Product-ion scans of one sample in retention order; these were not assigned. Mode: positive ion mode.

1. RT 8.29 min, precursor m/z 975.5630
strong (>30%): 975.5602
medium (5-30%): 681.3462 697.3414
weak (<5%): 129.9400 289.7977 347.0958 405.1374 519.2930 535.2917 565.6536 670.3745 735.0782 813.5136 905.0135

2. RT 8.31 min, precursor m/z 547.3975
strong (>30%): 547.3976
medium (5-30%): 235.1308 291.1570
weak (<5%): 269.1744 313.2741

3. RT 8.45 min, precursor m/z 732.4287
strong (>30%): 317.1788 349.1590 488.2714 552.4991
medium (5-30%): 262.2528 280.2637 335.1902 335.2571 349.6604 488.7730 534.4888 570.5096
weak (<5%): 298.2742

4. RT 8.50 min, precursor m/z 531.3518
strong (>30%): 177.0885 207.0992 223.1303 253.1408
medium (5-30%): 193.1199
weak (<5%): 59.0499 131.1066

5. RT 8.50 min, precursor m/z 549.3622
strong (>30%): 163.0731 177.0885 207.0992 223.1304 253.1409
medium (5-30%): 179.1043 193.1201 209.1157 239.1257 269.1352 283.1507 315.1779 334.0679
weak (<5%): 131.1071

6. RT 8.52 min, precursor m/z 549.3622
strong (>30%): 163.0731 177.0885 207.0993 223.1306 253.1411
medium (5-30%): 179.1042 193.1199 209.1150 239.1251 269.1365 283.1520 315.1791
weak (<5%): 131.1070 369.2231

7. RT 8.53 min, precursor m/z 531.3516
strong (>30%): 177.0886 207.0991 223.1305 253.1409
medium (5-30%): 131.1073 193.1199
weak (<5%): 59.0500 334.0534

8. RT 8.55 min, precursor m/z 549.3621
strong (>30%): 163.0731 177.0887 207.0992 223.1305 253.1409
medium (5-30%): 179.1042 193.1201 209.1149 239.1252 269.1365 283.1517 315.1780 334.0021 369.2258

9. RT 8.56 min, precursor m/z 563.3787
strong (>30%): 177.0885 207.0991 223.1304 253.1408
medium (5-30%): 193.1198 283.1516 299.1821 329.1937 369.2247
weak (<5%): 131.1068

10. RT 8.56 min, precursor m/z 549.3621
strong (>30%): 163.0732 177.0885 207.0990 223.1305 253.1410
medium (5-30%): 131.1067 179.1044 193.1202 209.1146 239.1257 269.1360 283.1520 315.1773 334.0424

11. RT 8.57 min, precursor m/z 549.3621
strong (>30%): 177.0886 207.0991 223.1309 253.1411
medium (5-30%): 163.0732 179.1041 193.1198 209.1150 239.1248 269.1360 283.1503 315.1776 334.0268 334.0668

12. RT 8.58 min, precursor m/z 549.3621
strong (>30%): 163.0729 177.0887 207.0991 223.1303 253.1410
medium (5-30%): 179.1045 193.1203 209.1145 239.1251 269.1359 283.1519 315.1781 334.0194 334.0607

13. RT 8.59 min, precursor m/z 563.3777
strong (>30%): 177.0885 207.0991 223.1304 253.1409
medium (5-30%): 193.1202 283.1519 299.1825 329.1934 369.2248
weak (<5%): 131.1068 334.0392

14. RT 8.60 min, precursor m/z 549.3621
strong (>30%): 177.0884 207.0992 223.1304 253.1407
medium (5-30%): 163.0733 179.1041 209.1143 239.1252 269.1365 283.1522 315.1786 334.0132 334.0534 369.2209

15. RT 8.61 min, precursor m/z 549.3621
strong (>30%): 163.0724 177.0883 207.0993 223.1304 253.1411
medium (5-30%): 179.1049 193.1194 209.1152 239.1249 269.1354 283.1505 315.1772 334.0396 334.0811

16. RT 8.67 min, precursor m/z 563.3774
strong (>30%): 177.0886 207.0993 223.1307 253.1409
medium (5-30%): 193.1194 283.1514 299.1821 329.1936 333.9910 369.2248
weak (<5%): 131.1069 251.1244 271.1441 301.1638

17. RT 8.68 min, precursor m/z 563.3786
strong (>30%): 177.0885 207.0990 223.1302 253.1406
medium (5-30%): 193.1195 283.1509 299.1819 329.1930 334.0418 369.2260
weak (<5%): 59.0501

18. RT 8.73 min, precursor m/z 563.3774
strong (>30%): 177.0886 207.0992 223.1304 253.1411
medium (5-30%): 193.1202 283.1505 329.1928 334.0691
weak (<5%): 63.9584 80.1083 274.7543 296.9301 303.3294 369.2234

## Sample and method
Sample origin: Mucuna pruriens
Acquired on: Orbitrap Fusion
This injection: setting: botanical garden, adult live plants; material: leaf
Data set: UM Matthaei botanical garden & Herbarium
